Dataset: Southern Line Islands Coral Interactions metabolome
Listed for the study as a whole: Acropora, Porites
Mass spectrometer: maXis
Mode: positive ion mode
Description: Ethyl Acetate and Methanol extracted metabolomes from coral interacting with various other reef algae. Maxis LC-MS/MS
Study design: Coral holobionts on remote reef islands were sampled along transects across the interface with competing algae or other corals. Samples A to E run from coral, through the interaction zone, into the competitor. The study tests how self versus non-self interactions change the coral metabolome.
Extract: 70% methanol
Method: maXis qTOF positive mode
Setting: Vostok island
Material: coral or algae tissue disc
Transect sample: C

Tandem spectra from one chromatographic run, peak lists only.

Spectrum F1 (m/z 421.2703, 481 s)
MZ = [120.0544, 121.0947, 122.1021, 125.0581, 153.0546, 154.0596, 155.0640, 171.1390, 181.0840, 185.1304, 205.0907, 227.1004, 227.1274, 248.1047, 281.1625, 287.1782, 309.1289, 310.1343, 379.2309, 390.2516, 404.2785, 419.2757];
y = [12, 12, 13, 12, 100, 22, 12, 19, 12, 11, 12, 13, 12, 11, 12, 12, 12, 16, 17, 11, 13, 16];

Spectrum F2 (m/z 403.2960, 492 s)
MZ = [123.1155, 125.0656, 137.0951, 138.0593, 153.0540, 157.1000, 178.0654, 197.0778, 251.0816, 259.2555, 294.2186, 320.2237, 332.9452, 335.2263, 337.2042, 350.2776, 363.2946, 369.2029, 385.2678, 386.2727, 387.2783, 401.2002];
y = [66, 35, 40, 37, 42, 40, 41, 74, 38, 41, 38, 44, 41, 38, 48, 36, 57, 49, 100, 56, 53, 43];

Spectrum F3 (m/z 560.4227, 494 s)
MZ = [99.0148, 104.1065, 151.1529, 167.0649, 184.0835, 197.0222, 250.1714, 251.9816, 287.1574, 309.1732, 311.1432, 335.1990, 401.2022, 405.3390, 421.2563, 425.2650, 445.3668, 499.2182, 501.1812, 501.3285, 502.3305, 503.3387];
y = [14, 36, 18, 13, 15, 13, 17, 12, 14, 13, 13, 16, 13, 21, 13, 19, 13, 13, 13, 100, 42, 27];

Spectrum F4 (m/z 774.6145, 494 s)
MZ = [227.1360, 260.2406, 286.9180, 367.1537, 373.2271, 375.2493, 376.3163, 377.3221, 379.1915, 392.3533, 403.2789, 407.2607, 418.2957, 420.7376, 421.2538, 422.2567, 423.2656, 447.2547, 508.7757, 702.4236, 771.5610, 772.5098];
y = [8, 6, 7, 6, 5, 6, 33, 11, 5, 6, 8, 6, 11, 7, 100, 41, 11, 7, 6, 6, 6, 6];

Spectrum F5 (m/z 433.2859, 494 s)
MZ = [134.9842, 136.9322, 153.0528, 167.0714, 191.1798, 224.9814, 238.2227, 259.2430, 263.1254, 291.2122, 292.2014, 312.9362, 319.1886, 335.2193, 339.2820, 359.2375, 376.2208, 376.3366, 431.2413, 431.2761, 433.2805, 433.2862];
y = [100, 36, 39, 40, 36, 42, 40, 47, 49, 44, 38, 36, 35, 63, 54, 39, 35, 41, 51, 47, 79, 60];

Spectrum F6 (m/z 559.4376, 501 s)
MZ = [104.1090, 109.0669, 137.1254, 190.1654, 237.1146, 239.1387, 281.1448, 357.0674, 358.0647, 371.1569, 385.1244, 396.3486, 404.2651, 429.3416, 434.2052, 473.2684, 477.3081, 501.3424, 502.3276, 509.2464, 546.4305, 557.4254];
y = [52, 52, 47, 47, 48, 48, 52, 49, 48, 51, 51, 49, 47, 49, 53, 71, 66, 61, 68, 48, 49, 100];

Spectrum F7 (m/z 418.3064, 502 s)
MZ = [98.9826, 149.9417, 155.0078, 171.0684, 184.0700, 202.1226, 203.0575, 207.1134, 281.2255, 305.1792, 306.1651, 309.1374, 331.1888, 332.1908, 339.3645, 351.2280, 357.1997, 360.2456, 361.2322, 375.2085, 391.2858, 397.2454];
y = [32, 28, 31, 28, 29, 29, 31, 29, 27, 31, 100, 32, 43, 30, 36, 39, 39, 29, 29, 38, 31, 29];

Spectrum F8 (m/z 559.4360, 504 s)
MZ = [96.0899, 116.1053, 133.1028, 187.1153, 226.9488, 236.9469, 242.2582, 266.9819, 267.1153, 277.1321, 309.2018, 315.1801, 345.1816, 366.1749, 376.1057, 384.3683, 433.1788, 471.4144, 543.3475, 551.8428, 557.2750, 557.3234];
y = [75, 65, 64, 80, 99, 77, 71, 64, 100, 64, 78, 68, 65, 64, 65, 65, 74, 100, 77, 67, 68, 87];

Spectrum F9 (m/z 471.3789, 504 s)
MZ = [98.9753, 123.0828, 126.9459, 135.0525, 136.1766, 152.9694, 175.1275, 203.1230, 217.0228, 236.1266, 241.1319, 263.1679, 272.1483, 275.1312, 303.2668, 361.1496, 380.2083, 382.2408, 397.2817, 415.2816, 417.2957, 469.3984];
y = [79, 91, 78, 91, 74, 78, 78, 84, 79, 71, 100, 76, 71, 74, 71, 86, 90, 76, 72, 71, 76, 74];

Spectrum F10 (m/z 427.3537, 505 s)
MZ = [93.0666, 112.9996, 119.0860, 125.0210, 131.0830, 135.0803, 135.0965, 139.1048, 148.1146, 149.0580, 149.0999, 151.1532, 190.1634, 191.1857, 222.1122, 279.2236, 301.1978, 318.1721, 319.1822, 331.2453, 371.3156, 424.2444];
y = [16, 16, 17, 16, 17, 17, 17, 18, 17, 17, 18, 19, 16, 16, 26, 20, 16, 100, 16, 16, 18, 19];

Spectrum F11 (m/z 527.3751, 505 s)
MZ = [113.0631, 123.0796, 133.0614, 151.0778, 179.0748, 180.0689, 189.0540, 207.0661, 208.0759, 209.0720, 225.0755, 232.1098, 248.1393, 255.0212, 258.2384, 289.1752, 341.3198, 412.1968, 413.1511, 451.2888, 525.3624, 525.8473];
y = [17, 14, 27, 18, 29, 16, 34, 27, 18, 15, 100, 17, 14, 18, 15, 18, 17, 17, 14, 22, 20, 15];

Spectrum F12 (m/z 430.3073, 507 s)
MZ = [113.0611, 120.0525, 135.1221, 139.1073, 145.0739, 149.1025, 231.1529, 260.1870, 262.1104, 318.1678, 319.1733, 320.1715, 323.8148, 348.1816, 379.1618, 383.1837, 384.2285, 387.1797, 397.2308, 415.2458, 427.3381, 428.3426];
y = [18, 13, 12, 13, 15, 14, 12, 13, 25, 100, 26, 12, 12, 12, 12, 12, 12, 13, 13, 12, 27, 31];

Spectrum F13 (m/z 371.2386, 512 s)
MZ = [110.9722, 123.1357, 131.0053, 144.0874, 155.1059, 163.1420, 164.9647, 165.1667, 175.0825, 178.0631, 179.0392, 185.0435, 191.0726, 195.0694, 204.0401, 239.0932, 251.0980, 261.0859, 269.1715, 301.9751, 336.0108, 336.1422];
y = [100, 67, 52, 55, 51, 52, 57, 51, 56, 74, 51, 62, 55, 64, 51, 52, 55, 53, 64, 57, 52, 53];

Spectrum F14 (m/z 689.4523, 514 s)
MZ = [157.0999, 186.1222, 244.1725, 250.1695, 294.2219, 305.1635, 318.1702, 331.2091, 355.2488, 356.2533, 389.2462, 434.2964, 448.2984, 505.3251, 516.2552, 628.3760, 629.4138, 630.4004, 643.5037, 687.4123, 687.4616, 687.5339];
y = [56, 43, 27, 41, 27, 28, 66, 31, 84, 100, 43, 28, 28, 33, 31, 33, 78, 38, 28, 29, 46, 42];

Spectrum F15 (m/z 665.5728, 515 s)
MZ = [117.0894, 127.0533, 135.0814, 155.0104, 179.0976, 226.1531, 246.1455, 250.1524, 285.2966, 300.1548, 309.1661, 326.1457, 333.2707, 341.1853, 345.1896, 347.1449, 496.2519, 607.4412, 662.3878, 662.4250, 662.4556, 663.4185];
y = [35, 43, 49, 100, 41, 41, 36, 37, 49, 39, 57, 35, 51, 42, 42, 37, 36, 57, 68, 72, 41, 76];

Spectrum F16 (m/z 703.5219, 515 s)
MZ = [127.1139, 145.1021, 169.0206, 371.2241, 372.2261, 373.2160, 375.2169, 389.2322, 390.2311, 443.2705, 463.3498, 642.6163, 699.4726, 699.5062, 699.9731, 700.4872, 700.5446, 700.9844, 701.4490, 701.5383, 701.9698, 703.5240];
y = [27, 27, 24, 100, 38, 24, 30, 28, 24, 24, 25, 25, 47, 29, 50, 32, 26, 26, 61, 24, 26, 41];

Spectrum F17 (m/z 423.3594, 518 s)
MZ = [123.1158, 141.0197, 142.9478, 153.0499, 159.0824, 161.0591, 167.1243, 169.0225, 175.0826, 181.0877, 184.0513, 199.0250, 211.0911, 215.0218, 233.1144, 263.1387, 321.2084, 333.2112, 335.2489, 375.1758, 379.3044, 402.3836];
y = [68, 92, 68, 74, 76, 73, 73, 66, 84, 84, 84, 87, 74, 69, 76, 73, 100, 74, 69, 68, 68, 71];

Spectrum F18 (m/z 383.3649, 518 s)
MZ = [95.0788, 109.1000, 111.1075, 121.0640, 121.0991, 127.0760, 130.9826, 131.0840, 132.0988, 135.0825, 145.0112, 159.0071, 159.0447, 179.0899, 183.0186, 201.0208, 205.1476, 225.0085, 236.0867, 244.2168, 303.3014, 367.7035];
y = [53, 100, 44, 46, 36, 34, 37, 34, 39, 41, 46, 38, 46, 36, 36, 35, 46, 41, 36, 34, 38, 43];

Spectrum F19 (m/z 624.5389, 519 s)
MZ = [95.0856, 109.0983, 178.1984, 181.1572, 211.0965, 266.2519, 283.1310, 283.1879, 293.1343, 296.1133, 320.1465, 323.1916, 334.1341, 420.7783, 423.2202, 430.0063, 447.2588, 563.3495, 563.4175, 621.3972, 622.2524, 622.3885];
y = [36, 40, 39, 69, 40, 39, 37, 76, 41, 37, 46, 36, 38, 36, 49, 37, 36, 100, 44, 54, 38, 84];

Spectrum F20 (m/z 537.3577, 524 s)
MZ = [124.1024, 174.1247, 175.1124, 191.1051, 193.0494, 204.1348, 211.0548, 213.0757, 250.1206, 254.1500, 267.1118, 270.3051, 282.3090, 286.3155, 377.2682, 418.2366, 423.1981, 425.2083, 477.3200, 478.3237, 535.3226, 535.3911];
y = [24, 34, 30, 32, 42, 30, 36, 59, 29, 39, 33, 34, 28, 32, 27, 25, 46, 48, 100, 28, 88, 25];

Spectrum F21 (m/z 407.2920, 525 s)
MZ = [98.9888, 111.0442, 133.9786, 172.1161, 193.0775, 195.0627, 201.0540, 209.0826, 214.2547, 226.8987, 242.2790, 267.1306, 272.1506, 277.1444, 305.2411, 327.2929, 332.2227, 333.2829, 347.3075, 365.2474, 388.2201, 390.1991];
y = [38, 100, 40, 49, 40, 43, 53, 49, 47, 38, 39, 51, 48, 39, 38, 45, 46, 39, 39, 47, 41, 42];

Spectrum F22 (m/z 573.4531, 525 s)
MZ = [105.1105, 135.0080, 135.0473, 226.9616, 237.0778, 237.1054, 251.0917, 269.0949, 281.2449, 286.1157, 314.0281, 323.1866, 332.3025, 354.3046, 389.2993, 418.3357, 463.2319, 495.0060, 517.2589, 571.3444, 571.3647, 571.4247];
y = [54, 50, 53, 60, 57, 49, 49, 49, 84, 64, 54, 49, 60, 59, 63, 100, 62, 68, 51, 72, 61, 93];

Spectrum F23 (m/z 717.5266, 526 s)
MZ = [117.0918, 166.0907, 175.1255, 204.1501, 215.1410, 223.1364, 233.1740, 244.1783, 273.1805, 278.9260, 281.1709, 282.1730, 288.9433, 291.2112, 294.6756, 302.1985, 310.6787, 378.2179, 453.1866, 453.2543, 535.0165, 715.4534];
y = [50, 28, 24, 25, 42, 24, 26, 28, 28, 30, 34, 23, 23, 23, 31, 28, 26, 30, 25, 29, 27, 100];

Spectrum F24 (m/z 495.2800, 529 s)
MZ = [121.0638, 123.1165, 158.9688, 177.0869, 193.0861, 200.0284, 224.9276, 226.9500, 235.0904, 235.1331, 247.0958, 253.1519, 254.2732, 256.2536, 289.0899, 296.3292, 358.1444, 382.3101, 403.2419, 433.2898, 435.3139, 440.2153];
y = [57, 57, 57, 50, 49, 63, 49, 85, 58, 61, 52, 52, 50, 73, 100, 52, 55, 48, 51, 48, 53, 56];

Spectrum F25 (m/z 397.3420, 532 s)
MZ = [109.0961, 111.0779, 114.0914, 115.0053, 123.0758, 123.1178, 124.1224, 143.0831, 149.1407, 155.0048, 171.1098, 174.9453, 175.1507, 179.1427, 193.0832, 223.1459, 240.2728, 268.2673, 269.1808, 298.2438, 317.1682, 374.2233];
y = [100, 73, 76, 80, 65, 87, 67, 82, 80, 65, 89, 69, 80, 78, 87, 76, 73, 73, 80, 73, 85, 82];

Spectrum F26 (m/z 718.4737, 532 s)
MZ = [108.0923, 115.0779, 144.0752, 156.0913, 189.0528, 293.1784, 294.1858, 295.1159, 336.3167, 337.1312, 366.1960, 385.2323, 386.2372, 423.1289, 433.3308, 651.4503, 655.4337, 668.3839, 715.4547, 716.4325, 716.5515, 716.6790];
y = [38, 36, 32, 36, 40, 75, 32, 50, 32, 45, 67, 57, 52, 37, 55, 37, 52, 40, 76, 100, 42, 45];

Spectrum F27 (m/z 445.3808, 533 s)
MZ = [109.1045, 122.0359, 135.0499, 154.0813, 169.0956, 175.0692, 205.0818, 205.1217, 206.9959, 210.1751, 263.1641, 279.1180, 280.1782, 281.0956, 307.2269, 383.1900, 387.2934, 387.3178, 438.1464, 442.3728, 443.2499, 443.3612];
y = [65, 40, 44, 51, 44, 37, 40, 38, 39, 39, 50, 40, 45, 37, 41, 45, 50, 55, 40, 42, 43, 100];

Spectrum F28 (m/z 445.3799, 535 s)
MZ = [95.0955, 123.0387, 138.0995, 167.0370, 195.1330, 274.2274, 276.6950, 294.1548, 333.2805, 355.2034, 357.2154, 360.2085, 375.2532, 376.2988, 385.2869, 401.2668, 402.2123, 429.2484, 429.2978, 430.3129, 443.2449, 443.2957];
y = [77, 64, 67, 72, 75, 72, 72, 83, 77, 73, 70, 67, 100, 77, 78, 100, 69, 67, 75, 72, 100, 73];

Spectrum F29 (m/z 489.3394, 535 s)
MZ = [153.0605, 163.9899, 174.0729, 185.1150, 191.0976, 237.1063, 265.0768, 305.2145, 377.2061, 399.3514, 401.3409, 423.2189, 429.3342, 438.8184, 460.1859, 486.3564, 486.5081, 487.2645, 487.3039, 487.3775, 487.4127, 489.3444];
y = [44, 39, 48, 37, 40, 36, 59, 38, 43, 43, 36, 35, 59, 35, 37, 52, 52, 36, 35, 100, 50, 82];

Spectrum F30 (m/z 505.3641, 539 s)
MZ = [106.9473, 144.1546, 158.9596, 165.0888, 179.1008, 203.1431, 334.1607, 335.2225, 348.2593, 371.1662, 373.2243, 376.3299, 391.2227, 393.2163, 442.3950, 445.2862, 467.8219, 485.3967, 502.4221, 503.3293, 503.3715, 503.4154];
y = [21, 25, 23, 32, 23, 23, 22, 24, 24, 21, 24, 24, 39, 100, 22, 26, 21, 32, 41, 43, 61, 63];

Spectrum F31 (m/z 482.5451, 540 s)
MZ = [135.1194, 165.1642, 194.0666, 195.1100, 197.0168, 213.1027, 219.1713, 221.0883, 223.0974, 224.1018, 226.2520, 227.2532, 240.2675, 251.0886, 254.2837, 255.2855, 258.2803, 268.2972, 282.3092, 464.5147, 465.5181, 480.5115];
y = [15, 16, 18, 16, 15, 15, 15, 16, 25, 15, 15, 15, 22, 16, 100, 26, 47, 15, 21, 59, 40, 19];

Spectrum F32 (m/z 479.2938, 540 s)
MZ = [95.0838, 123.1183, 128.9518, 163.1449, 179.0685, 184.0675, 230.2466, 240.2702, 254.2797, 258.2809, 275.1871, 298.1345, 314.7878, 352.3863, 357.3015, 367.3241, 437.3349, 439.1281, 462.2543, 464.5172, 477.3084, 477.3473];
y = [38, 48, 45, 39, 43, 38, 58, 44, 89, 64, 50, 40, 38, 38, 43, 39, 51, 58, 38, 75, 100, 72];

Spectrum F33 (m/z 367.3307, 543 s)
MZ = [107.0995, 109.0984, 122.0317, 123.1176, 131.0897, 137.0955, 143.8845, 149.0098, 162.0685, 177.0978, 180.1408, 195.1579, 200.1328, 202.1624, 208.1231, 223.2000, 229.1475, 241.1658, 262.8582, 275.2037, 285.0873, 307.1820];
y = [57, 55, 54, 100, 59, 46, 49, 54, 45, 52, 57, 47, 60, 59, 51, 52, 45, 64, 55, 49, 48, 70];

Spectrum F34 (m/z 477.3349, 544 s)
MZ = [104.0341, 109.1047, 153.0537, 154.0606, 155.0603, 191.0672, 206.1266, 209.0832, 235.0541, 253.0698, 306.1503, 323.1711, 341.3109, 365.1943, 366.1964, 407.2169, 417.2895, 417.4418, 430.2877, 475.2816, 475.3334, 475.3837];
y = [8, 7, 61, 7, 9, 11, 7, 7, 19, 22, 10, 8, 9, 100, 30, 7, 17, 7, 8, 11, 12, 16];

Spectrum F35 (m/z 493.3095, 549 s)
MZ = [107.0872, 134.1012, 135.1196, 149.0220, 153.1220, 187.0881, 193.0865, 222.9385, 232.9109, 233.1236, 235.0918, 239.1302, 263.1647, 301.2771, 347.1011, 353.2652, 371.2272, 381.1248, 403.3095, 433.2409, 491.3245, 491.3716];
y = [59, 27, 41, 26, 30, 34, 28, 28, 26, 27, 30, 36, 28, 30, 28, 28, 34, 29, 36, 28, 100, 37];

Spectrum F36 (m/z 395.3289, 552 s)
MZ = [108.0531, 110.1048, 118.0736, 123.0649, 123.1157, 125.0589, 127.0310, 135.0477, 139.1515, 144.1495, 151.1431, 153.0548, 171.0659, 171.0866, 205.1075, 222.1840, 248.0573, 309.1418, 320.2599, 329.2409, 364.2497, 393.1958];
y = [32, 30, 38, 38, 53, 100, 30, 41, 30, 41, 30, 95, 58, 39, 30, 39, 30, 31, 35, 30, 31, 38];

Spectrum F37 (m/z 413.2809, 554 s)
MZ = [78.9769, 107.0862, 123.1275, 135.1196, 159.1077, 161.0977, 171.0065, 175.1170, 189.0149, 189.0425, 189.0913, 189.1164, 190.0928, 203.1104, 203.1430, 217.1247, 225.1283, 229.1206, 301.1416, 302.1461, 411.3453, 411.4658];
y = [11, 11, 13, 12, 18, 16, 26, 17, 94, 11, 93, 12, 32, 20, 11, 14, 12, 26, 100, 28, 30, 12];

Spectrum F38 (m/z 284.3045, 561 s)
MZ = [97.0658, 109.0962, 112.1110, 132.0735, 140.0639, 140.1407, 159.1525, 160.0980, 171.1074, 172.9976, 184.1051, 185.1111, 199.1371, 211.2239, 224.2327, 226.2490, 238.2535, 266.2805, 267.2124, 267.2854, 279.3095];
y = [31, 31, 29, 31, 17, 28, 30, 33, 50, 40, 42, 37, 34, 23, 24, 31, 33, 100, 36, 40, 24];

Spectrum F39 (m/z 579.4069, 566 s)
MZ = [95.0817, 115.0758, 123.0799, 133.0658, 158.9642, 164.9493, 185.1300, 193.0819, 207.1334, 235.1942, 254.1854, 311.1888, 329.2480, 465.2408, 467.2610, 495.5029, 517.3412, 559.4374, 575.4575, 576.4319, 577.3701, 577.4308];
y = [12, 20, 12, 12, 11, 12, 12, 11, 12, 11, 15, 14, 15, 26, 23, 15, 19, 12, 11, 19, 100, 35];

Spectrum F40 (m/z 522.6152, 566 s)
MZ = [123.0757, 135.1193, 177.0790, 189.0420, 195.0909, 252.1523, 252.9018, 261.1468, 265.1328, 272.1773, 277.1382, 284.2910, 297.2996, 321.8789, 325.1724, 343.2178, 352.3187, 445.3751, 447.2803, 464.5094, 481.2479, 520.3853];
y = [40, 52, 43, 44, 42, 42, 42, 42, 42, 49, 46, 72, 54, 48, 41, 40, 43, 55, 42, 100, 63, 65];

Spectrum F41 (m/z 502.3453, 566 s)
MZ = [107.9682, 123.0431, 123.0781, 133.1002, 155.0240, 157.1451, 158.9614, 226.9488, 303.2385, 317.2535, 323.1585, 326.0631, 333.2108, 343.1884, 443.2774, 445.2911, 445.3825, 485.4019, 499.2715, 499.3498, 500.2148, 500.5309];
y = [56, 56, 56, 53, 52, 59, 55, 100, 51, 51, 52, 51, 57, 55, 55, 65, 55, 53, 60, 56, 52, 55];

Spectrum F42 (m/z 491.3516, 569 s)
MZ = [123.1027, 123.1248, 163.0660, 163.1499, 191.1114, 263.1616, 320.1715, 321.2408, 361.2330, 366.2817, 375.2147, 376.2097, 379.2037, 389.2643, 429.3367, 448.2750, 488.4167, 489.2448, 489.3097, 489.3863, 489.4210, 489.5102];
y = [27, 31, 29, 28, 29, 44, 29, 27, 30, 30, 27, 40, 50, 46, 27, 30, 81, 28, 100, 88, 49, 30];

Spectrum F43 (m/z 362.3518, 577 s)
MZ = [107.0952, 109.1046, 111.0466, 133.1002, 136.0788, 137.0930, 140.1440, 158.9599, 167.1421, 173.0945, 179.1360, 179.1536, 221.1172, 225.0770, 245.1755, 274.1676, 290.1603, 293.1344, 301.1445, 304.2133, 317.1756, 336.2953];
y = [93, 61, 69, 64, 49, 69, 80, 66, 67, 51, 85, 74, 57, 56, 56, 59, 67, 100, 56, 59, 59, 64];

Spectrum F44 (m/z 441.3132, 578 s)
MZ = [123.0442, 123.0901, 123.1182, 125.0960, 133.1029, 159.1126, 161.0921, 172.0333, 204.1456, 214.2522, 226.0609, 254.1923, 315.1502, 324.8359, 325.3239, 372.1674, 380.4103, 396.7425, 401.1911, 438.5029, 439.3231, 439.5061];
y = [10, 12, 12, 12, 12, 11, 11, 13, 11, 10, 10, 10, 11, 13, 11, 14, 10, 13, 13, 99, 11, 100];

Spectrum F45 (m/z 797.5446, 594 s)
MZ = [220.0704, 226.9399, 300.0993, 303.1545, 305.1693, 323.1077, 324.1181, 362.9226, 466.5330, 467.5422, 482.2759, 519.2897, 519.3679, 520.3577, 521.2958, 620.2009, 639.5013, 690.5728, 712.3829, 713.3887, 794.5256, 795.5469];
y = [33, 35, 33, 34, 100, 74, 49, 52, 74, 40, 40, 43, 43, 37, 32, 37, 32, 34, 38, 51, 54, 33];

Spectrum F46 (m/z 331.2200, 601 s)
MZ = [107.0809, 123.0429, 123.1158, 131.0668, 134.0988, 157.0978, 187.1505, 209.0544, 227.2802, 247.1273, 256.2397, 261.2372, 268.1342, 279.8089, 329.1363, 329.1942];
y = [27, 79, 87, 73, 60, 56, 88, 96, 12, 71, 42, 23, 75, 77, 50, 100];

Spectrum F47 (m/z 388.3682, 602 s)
MZ = [128.0831, 161.0540, 175.1484, 177.0871, 179.0658, 191.0286, 193.0808, 223.1315, 245.1476, 249.1432, 277.1319, 301.2077, 303.1868, 317.2077, 318.2140, 319.1142, 319.1846, 330.1843, 331.1579, 341.1895, 371.2076, 373.2813];
y = [78, 84, 80, 75, 92, 94, 84, 76, 78, 86, 82, 82, 78, 90, 73, 78, 82, 100, 73, 76, 73, 80];

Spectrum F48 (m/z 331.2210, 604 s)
MZ = [90.8998, 109.0962, 111.0444, 136.0857, 144.9798, 150.1341, 161.0917, 163.0757, 163.9563, 173.0132, 189.0857, 214.1205, 216.1026, 239.9645, 248.0257, 259.1471, 273.1434, 275.1570, 280.2248, 283.1577, 287.1168, 329.2406];
y = [91, 80, 71, 76, 78, 91, 76, 53, 73, 58, 93, 76, 51, 56, 51, 80, 64, 100, 89, 93, 84, 44];

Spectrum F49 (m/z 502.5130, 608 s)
MZ = [107.9519, 132.9903, 143.0886, 158.9626, 159.9749, 195.1052, 197.1120, 201.1141, 263.1659, 265.1477, 321.2550, 330.1775, 333.1316, 336.2923, 371.1586, 403.3148, 407.3419, 443.3136, 482.3761, 499.3951, 500.5167, 500.5611];
y = [26, 26, 77, 43, 28, 28, 26, 26, 31, 26, 27, 26, 28, 26, 28, 29, 29, 33, 26, 44, 100, 43];

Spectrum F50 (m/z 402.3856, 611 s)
MZ = [103.0639, 105.0684, 107.0802, 114.0980, 117.0583, 132.0823, 133.0858, 136.1137, 149.1020, 150.0909, 151.0937, 187.1313, 205.1189, 207.0590, 216.0940, 245.0758, 255.1542, 256.1535, 297.0973, 330.3035, 331.2133, 385.2315];
y = [5, 14, 10, 5, 6, 16, 12, 5, 5, 100, 20, 5, 6, 5, 6, 6, 5, 5, 5, 5, 9, 6];

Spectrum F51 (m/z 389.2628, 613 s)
MZ = [97.1010, 123.0384, 151.0428, 167.1447, 171.0866, 178.9884, 194.0886, 215.1277, 247.2053, 251.1167, 259.1469, 299.1213, 320.9048, 329.2010, 331.1866, 331.2611, 332.1871, 335.1866, 371.1690, 373.2387, 387.2050, 387.2362];
y = [55, 70, 65, 61, 70, 70, 59, 70, 63, 62, 63, 56, 72, 77, 56, 66, 56, 59, 70, 58, 62, 100];

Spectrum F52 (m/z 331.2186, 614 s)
MZ = [105.0374, 111.0971, 133.0982, 135.0409, 138.1018, 185.1249, 191.1691, 201.1253, 203.0720, 234.1823, 240.2642, 242.1405, 245.1883, 265.0342, 273.1499, 275.1279, 290.1337, 311.1893, 329.1940];
y = [96, 44, 100, 94, 79, 65, 65, 29, 81, 56, 69, 71, 63, 75, 77, 90, 77, 67, 85];

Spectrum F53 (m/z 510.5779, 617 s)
MZ = [109.1026, 136.1487, 250.1371, 254.2829, 256.2668, 258.2776, 280.3152, 282.3128, 283.3155, 284.3192, 286.3098, 296.3399, 468.8291, 475.2940, 488.3083, 492.5499, 493.5520, 502.6534, 507.3286, 508.3339, 508.5470, 508.5771];
y = [27, 36, 29, 100, 69, 84, 27, 92, 35, 46, 79, 26, 34, 31, 28, 83, 48, 28, 49, 33, 93, 81];

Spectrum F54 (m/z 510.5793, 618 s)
MZ = [123.0807, 141.1121, 150.1810, 254.2830, 256.2950, 258.2793, 268.2651, 282.3171, 283.3200, 286.3131, 338.3945, 371.1663, 445.3597, 482.8181, 492.4771, 492.5519, 493.5495, 507.3336, 507.5640, 508.3308, 508.5469, 508.5789];
y = [17, 16, 17, 87, 18, 70, 17, 26, 51, 30, 17, 17, 18, 17, 23, 53, 21, 63, 25, 21, 66, 100];

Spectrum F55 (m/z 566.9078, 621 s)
MZ = [151.1438, 158.9623, 191.1739, 193.0787, 197.0733, 220.1189, 226.9512, 227.9506, 254.2843, 267.1517, 267.2005, 282.3149, 283.3239, 352.3912, 422.3945, 550.6105, 563.3896, 564.3597, 564.3989, 564.4501, 564.5875, 565.3593];
y = [11, 65, 11, 12, 11, 14, 100, 11, 26, 11, 12, 29, 24, 11, 11, 14, 16, 11, 15, 16, 16, 16];

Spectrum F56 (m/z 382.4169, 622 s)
MZ = [94.0774, 98.0923, 126.1266, 130.1188, 137.1400, 158.1539, 159.1572, 163.0737, 169.0495, 172.1696, 173.1682, 175.0618, 186.1855, 192.1061, 205.1992, 217.1110, 245.0902, 246.0932, 269.1982, 294.3135, 315.2104, 317.2158];
y = [5, 5, 5, 4, 6, 100, 21, 5, 4, 5, 5, 4, 7, 5, 5, 6, 5, 5, 5, 5, 8, 5];

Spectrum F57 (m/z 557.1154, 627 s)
MZ = [90.0306, 93.0757, 158.9698, 205.1239, 209.1211, 226.9513, 237.1572, 254.2766, 257.1283, 286.2836, 370.2634, 403.3286, 433.2801, 446.4539, 466.2835, 499.4506, 521.8356, 554.3561, 554.4716, 554.8568, 555.3953, 555.4752];
y = [32, 42, 36, 33, 36, 100, 34, 43, 33, 38, 30, 35, 35, 36, 32, 60, 32, 70, 31, 34, 38, 90];

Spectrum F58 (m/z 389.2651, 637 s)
MZ = [134.1201, 137.1299, 151.0388, 188.9801, 194.1202, 233.1123, 255.1174, 260.2614, 273.1286, 275.1388, 279.1613, 297.1640, 315.1813, 319.0268, 321.2133, 331.1894, 331.2174, 332.1925, 341.1249, 341.1911, 373.2023, 387.2373];
y = [100, 83, 63, 63, 62, 60, 70, 62, 71, 59, 59, 65, 79, 60, 73, 81, 75, 86, 59, 57, 59, 86];

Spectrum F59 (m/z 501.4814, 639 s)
MZ = [62.0286, 90.9780, 112.1215, 158.9660, 160.9638, 177.1594, 181.0885, 189.1196, 226.9512, 287.1758, 289.2167, 317.2233, 319.2258, 333.2810, 349.7029, 403.2381, 433.3377, 437.2244, 469.4431, 498.5747, 499.3167, 499.4422];
y = [29, 29, 38, 97, 30, 34, 29, 30, 70, 29, 28, 35, 28, 28, 29, 28, 28, 28, 28, 100, 47, 52];

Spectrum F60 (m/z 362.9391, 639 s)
MZ = [111.0094, 123.0479, 158.9637, 161.0143, 193.0761, 211.1006, 226.9547, 227.0298, 227.1612, 235.0856, 249.1883, 263.1236, 263.1591, 277.1828, 291.1187, 302.1079, 303.1483, 304.0899, 345.1989, 361.2237, 361.2722, 361.3767];
y = [21, 18, 64, 16, 16, 25, 42, 19, 16, 18, 17, 19, 21, 20, 18, 16, 16, 19, 20, 66, 100, 17];
